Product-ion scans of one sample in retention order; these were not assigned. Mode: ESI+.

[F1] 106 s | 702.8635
mass=90.977;height=9,mass=158.964;height=17,mass=226.951;height=100,mass=294.939;height=6,mass=362.926;height=18,mass=430.913;height=4

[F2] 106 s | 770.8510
mass=90.977;height=10,mass=158.964;height=14,mass=226.951;height=100,mass=294.938;height=6,mass=362.926;height=23,mass=430.913;height=11

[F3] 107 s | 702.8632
mass=90.977;height=8,mass=158.964;height=13,mass=226.951;height=100,mass=294.939;height=6,mass=362.926;height=17,mass=430.914;height=5,mass=571.742;height=3

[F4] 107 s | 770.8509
mass=94.133;height=5,mass=102.960;height=7,mass=140.107;height=7,mass=158.964;height=11,mass=222.067;height=6,mass=226.951;height=100,mass=294.939;height=7,mass=362.927;height=26

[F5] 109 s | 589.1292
mass=132.105;height=5,mass=261.029;height=11,mass=279.039;height=7,mass=321.049;height=37,mass=336.325;height=10,mass=345.046;height=5,mass=363.062;height=22,mass=381.070;height=5,mass=423.081;height=100,mass=444.999;height=5

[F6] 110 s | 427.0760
mass=201.007;height=13,mass=219.017;height=12,mass=243.018;height=24,mass=261.028;height=100,mass=265.023;height=14,mass=273.028;height=15,mass=279.039;height=64,mass=291.038;height=21,mass=321.050;height=45,mass=427.077;height=28

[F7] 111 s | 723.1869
mass=92.909;height=6,mass=97.120;height=6,mass=261.028;height=45,mass=279.038;height=19,mass=291.038;height=15,mass=321.050;height=38,mass=381.071;height=51,mass=399.080;height=39,mass=441.092;height=100,mass=449.026;height=8

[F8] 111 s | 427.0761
mass=189.007;height=11,mass=201.007;height=14,mass=219.018;height=14,mass=243.017;height=23,mass=261.028;height=100,mass=265.023;height=15,mass=279.038;height=56,mass=291.037;height=23,mass=321.049;height=34,mass=427.075;height=30

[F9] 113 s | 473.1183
mass=275.044;height=6,mass=281.055;height=6,mass=293.053;height=6,mass=336.291;height=6,mass=336.327;height=11,mass=337.081;height=100,mass=355.091;height=86,mass=413.094;height=7,mass=455.104;height=6,mass=473.119;height=11

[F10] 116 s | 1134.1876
mass=97.029;height=5,mass=153.018;height=60,mass=171.029;height=9,mass=297.060;height=6,mass=315.071;height=9,mass=427.029;height=16,mass=453.009;height=100,mass=471.019;height=16,mass=597.053;height=4,mass=767.068;height=4

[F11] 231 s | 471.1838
mass=125.947;height=7,mass=336.053;height=13,mass=336.091;height=11,mass=425.149;height=54,mass=430.486;height=7,mass=471.181;height=100

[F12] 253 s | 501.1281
mass=144.025;height=1,mass=165.048;height=1,mass=219.017;height=3,mass=221.049;height=2,mass=237.028;height=2,mass=314.672;height=1,mass=323.080;height=36,mass=341.090;height=23,mass=455.122;height=100,mass=471.112;height=1

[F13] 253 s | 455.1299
mass=57.025;height=2,mass=213.897;height=2,mass=219.018;height=6,mass=221.047;height=3,mass=237.028;height=7,mass=263.059;height=3,mass=323.080;height=53,mass=341.091;height=27,mass=455.127;height=100

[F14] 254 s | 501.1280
mass=104.867;height=1,mass=165.048;height=8,mass=219.017;height=2,mass=237.027;height=2,mass=323.080;height=33,mass=341.091;height=21,mass=361.977;height=1,mass=398.881;height=1,mass=401.385;height=1,mass=455.122;height=100

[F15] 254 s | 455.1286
mass=93.932;height=4,mass=94.039;height=4,mass=97.902;height=4,mass=160.942;height=4,mass=237.028;height=7,mass=323.079;height=52,mass=341.091;height=31,mass=455.126;height=100

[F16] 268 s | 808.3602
mass=116.073;height=6,mass=163.039;height=12,mass=195.065;height=29,mass=235.096;height=100,mass=257.154;height=14,mass=285.147;height=11,mass=317.175;height=13,mass=336.107;height=10,mass=706.933;height=7,mass=745.751;height=6

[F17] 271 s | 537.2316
mass=100.004;height=4,mass=336.089;height=5,mass=336.124;height=10,mass=375.178;height=26,mass=537.230;height=100

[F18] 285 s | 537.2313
mass=153.018;height=14,mass=171.028;height=4,mass=195.977;height=2,mass=235.865;height=1,mass=291.033;height=1,mass=297.059;height=2,mass=374.170;height=4,mass=375.177;height=32,mass=400.018;height=1,mass=537.230;height=100

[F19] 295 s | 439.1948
mass=82.870;height=11,mass=277.141;height=100,mass=336.110;height=16,mass=336.146;height=11,mass=336.247;height=10,mass=377.193;height=16,mass=395.203;height=20

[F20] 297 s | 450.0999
mass=79.881;height=2,mass=271.060;height=39,mass=272.063;height=100,mass=273.066;height=62,mass=274.068;height=93,mass=450.100;height=9

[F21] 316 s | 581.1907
mass=341.105;height=8,mass=359.116;height=100,mass=373.085;height=2,mass=373.132;height=26,mass=377.127;height=16,mass=391.142;height=5,mass=400.146;height=2,mass=503.159;height=6

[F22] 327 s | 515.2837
mass=143.045;height=6,mass=277.206;height=6,mass=336.117;height=12,mass=336.154;height=12,mass=353.229;height=100,mass=515.283;height=56

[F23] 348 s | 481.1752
mass=219.018;height=17,mass=237.028;height=30,mass=291.126;height=5,mass=309.137;height=21,mass=333.137;height=7,mass=345.140;height=7,mass=363.147;height=5,mass=435.169;height=100,mass=453.179;height=55,mass=481.174;height=11

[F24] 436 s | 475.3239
mass=177.088;height=100,mass=193.119;height=5,mass=207.099;height=65,mass=223.129;height=8,mass=253.141;height=23,mass=283.151;height=8,mass=295.188;height=13,mass=325.198;height=20,mass=343.210;height=2,mass=371.239;height=18

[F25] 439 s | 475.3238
mass=177.088;height=100,mass=193.119;height=4,mass=207.099;height=60,mass=223.130;height=7,mass=253.141;height=19,mass=283.151;height=6,mass=295.188;height=13,mass=325.198;height=17,mass=343.210;height=1,mass=371.240;height=15

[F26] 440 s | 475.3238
mass=177.088;height=100,mass=193.120;height=4,mass=207.099;height=61,mass=223.130;height=7,mass=253.141;height=20,mass=283.151;height=6,mass=295.188;height=12,mass=325.198;height=18,mass=329.193;height=2,mass=371.240;height=14

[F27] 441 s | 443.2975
mass=177.088;height=100,mass=193.120;height=8,mass=207.099;height=24,mass=223.130;height=6,mass=253.141;height=10,mass=295.187;height=12,mass=325.197;height=2,mass=371.240;height=4

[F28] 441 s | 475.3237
mass=177.088;height=100,mass=193.120;height=4,mass=207.099;height=62,mass=223.130;height=6,mass=253.141;height=23,mass=283.151;height=9,mass=295.188;height=10,mass=325.198;height=16,mass=329.193;height=6,mass=371.240;height=12

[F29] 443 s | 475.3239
mass=177.088;height=100,mass=207.099;height=62,mass=223.130;height=5,mass=253.140;height=29,mass=283.151;height=11,mass=295.188;height=5,mass=325.198;height=10,mass=329.193;height=16,mass=367.244;height=5,mass=371.240;height=6

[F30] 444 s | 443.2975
mass=177.088;height=100,mass=193.120;height=4,mass=207.099;height=17,mass=223.130;height=2,mass=253.141;height=22,mass=295.188;height=2,mass=367.244;height=2

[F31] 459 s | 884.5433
mass=533.218;height=16,mass=545.219;height=31,mass=547.234;height=20,mass=548.236;height=13,mass=605.240;height=31,mass=606.246;height=25,mass=607.253;height=19,mass=608.258;height=18,mass=852.519;height=7,mass=884.543;height=100

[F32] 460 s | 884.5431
mass=533.217;height=18,mass=534.224;height=9,mass=545.218;height=31,mass=547.234;height=19,mass=548.236;height=11,mass=605.239;height=36,mass=606.246;height=30,mass=607.254;height=19,mass=608.258;height=18,mass=884.543;height=100

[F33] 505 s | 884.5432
mass=533.216;height=15,mass=534.225;height=8,mass=545.218;height=26,mass=547.234;height=19,mass=548.238;height=13,mass=605.239;height=31,mass=606.247;height=26,mass=607.253;height=19,mass=608.258;height=16,mass=884.543;height=100

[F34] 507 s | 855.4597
mass=264.969;height=9,mass=282.980;height=28,mass=300.990;height=21,mass=313.273;height=16,mass=317.180;height=11,mass=335.258;height=11,mass=577.235;height=80,mass=595.246;height=23,mass=599.219;height=80,mass=855.458;height=100

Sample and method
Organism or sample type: Fuchsia procumbens
Acquired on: Orbitrap Fusion
Sample: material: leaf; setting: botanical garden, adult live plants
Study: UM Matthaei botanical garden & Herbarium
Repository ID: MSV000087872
